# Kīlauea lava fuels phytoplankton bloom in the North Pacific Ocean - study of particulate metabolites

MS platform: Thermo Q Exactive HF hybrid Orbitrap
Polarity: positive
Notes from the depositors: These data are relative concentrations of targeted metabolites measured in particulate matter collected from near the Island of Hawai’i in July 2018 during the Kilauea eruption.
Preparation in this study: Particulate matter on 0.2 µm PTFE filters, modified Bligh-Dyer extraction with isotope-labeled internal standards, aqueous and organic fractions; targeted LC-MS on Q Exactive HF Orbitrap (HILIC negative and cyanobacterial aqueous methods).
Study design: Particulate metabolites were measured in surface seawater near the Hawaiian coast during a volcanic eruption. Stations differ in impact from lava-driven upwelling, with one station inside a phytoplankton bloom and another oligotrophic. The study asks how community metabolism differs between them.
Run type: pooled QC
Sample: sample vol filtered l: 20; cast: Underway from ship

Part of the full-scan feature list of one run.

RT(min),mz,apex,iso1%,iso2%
4.47,144.9937,3.7e4,-,-
4.47,111.5379,3.4e4,-,-
4.47,156.9906,2.3e5,-,-
4.48,188.5635,2.0e5,-,-
4.50,123.0457,6.3e4,-,-
4.50,520.3334,2.9e5,22,-
4.50,99.0142,5.8e4,-,-
4.52,111.5380,3.7e4,-,-
4.52,120.0238,4.8e5,-,-
4.52,102.0420,4.0e4,-,-
4.52,111.5220,3.9e4,-,-
4.53,123.0458,7.1e4,-,-
4.54,156.9907,2.0e5,-,-
4.56,156.9907,2.2e5,-,-
4.57,111.5380,5.0e4,-,-
4.58,188.5635,2.1e5,-,-
4.58,102.0274,4.0e4,-,-
4.58,534.3126,3.9e4,-,-
4.58,171.1015,3.4e4,-,-
4.59,158.0029,7.5e5,-,-
4.60,111.5221,4.5e4,-,-
4.60,214.0640,4.1e4,-,-
4.60,213.2833,3.7e4,-,-
4.60,123.0458,6.1e4,-,-
4.62,381.1376,7.6e4,-,-
4.62,137.9875,3.4e5,-,-
4.62,216.0963,1.0e5,-,-
4.62,344.2546,4.4e4,-,-
4.62,157.0859,3.7e4,-,-
4.63,479.2504,7.4e4,-,-
4.63,222.5980,5.4e4,-,-
4.63,176.9916,5.1e4,-,-
4.63,214.1152,3.9e4,-,-
4.64,336.1920,4.3e4,-,-
4.64,157.0859,4.1e4,-,-
4.64,188.5634,2.1e5,-,-
4.64,173.9597,3.4e4,-,-
4.65,111.0206,5.2e5,-,-
4.66,123.0458,6.5e4,-,-
4.66,548.2915,3.3e4,-,-
4.67,111.0206,5.4e5,-,-
4.69,170.4693,6.8e4,-,-
4.69,123.0458,5.9e4,-,-
4.69,102.0411,3.9e4,-,-
4.70,117.0281,3.7e4,-,-
4.70,188.5634,2.2e5,-,-
4.71,120.0238,4.0e5,-,-
4.71,156.9907,2.2e5,-,-
4.71,200.9913,7.8e4,-,-
4.71,753.3301,4.3e4,-,-
4.71,99.0141,5.6e4,-,-
4.71,111.5221,4.7e4,-,-
4.71,167.9820,4.3e4,-,-
4.72,348.0204,4.0e4,-,-
4.73,222.5985,4.4e4,-,-
4.73,172.9963,4.2e4,-,-
4.73,157.0859,3.5e4,-,-
4.74,99.0140,4.0e4,-,-
4.75,111.0206,4.9e5,-,-
4.75,197.1173,4.7e4,-,-
4.75,111.5219,5.1e4,-,-
4.75,102.0424,4.1e4,-,-
4.76,120.0238,4.1e5,-,-
4.76,156.9906,2.1e5,-,-
4.76,123.9645,1.5e5,-,-
4.77,99.0141,5.3e4,-,-
4.78,564.3594,1.5e5,25,-
4.78,157.0859,4.1e4,-,-
4.79,103.9559,2.8e5,-,-
4.79,156.9907,2.2e5,-,-
4.79,123.0458,7.6e4,-,-
4.80,166.0802,8.1e4,-,-
4.80,144.9955,4.4e4,-,-
4.82,99.0141,4.3e4,-,-
4.83,144.9706,3.7e4,-,-
4.83,309.9079,3.5e4,-,-
4.84,114.5587,5.0e4,-,-
4.84,111.0206,5.1e5,-,-
4.85,158.0029,7.7e5,-,-
4.85,307.9108,3.8e4,-,-
4.85,268.8814,3.5e4,-,-
4.86,578.3384,4.3e4,-,-
4.87,156.9907,2.2e5,-,-
4.87,111.5220,4.5e4,-,-
4.88,326.8400,4.1e4,-,-
4.88,295.1782,3.6e4,-,-
4.89,103.9559,3.0e5,-,-
4.90,188.5634,2.0e5,-,-
4.90,123.0458,8.7e4,-,-
4.90,222.5982,5.4e4,-,-
4.90,102.0273,4.6e4,-,-
4.91,111.0206,5.2e5,-,-
4.91,102.0412,4.9e4,-,-
4.91,144.9953,4.2e4,-,-
4.91,172.9958,3.8e4,-,-
4.91,99.0140,4.0e4,-,-
4.92,134.0902,2.4e5,-,-
4.92,156.9906,2.1e5,-,-
4.93,123.0457,7.0e4,-,-
4.93,212.1645,7.0e4,-,-
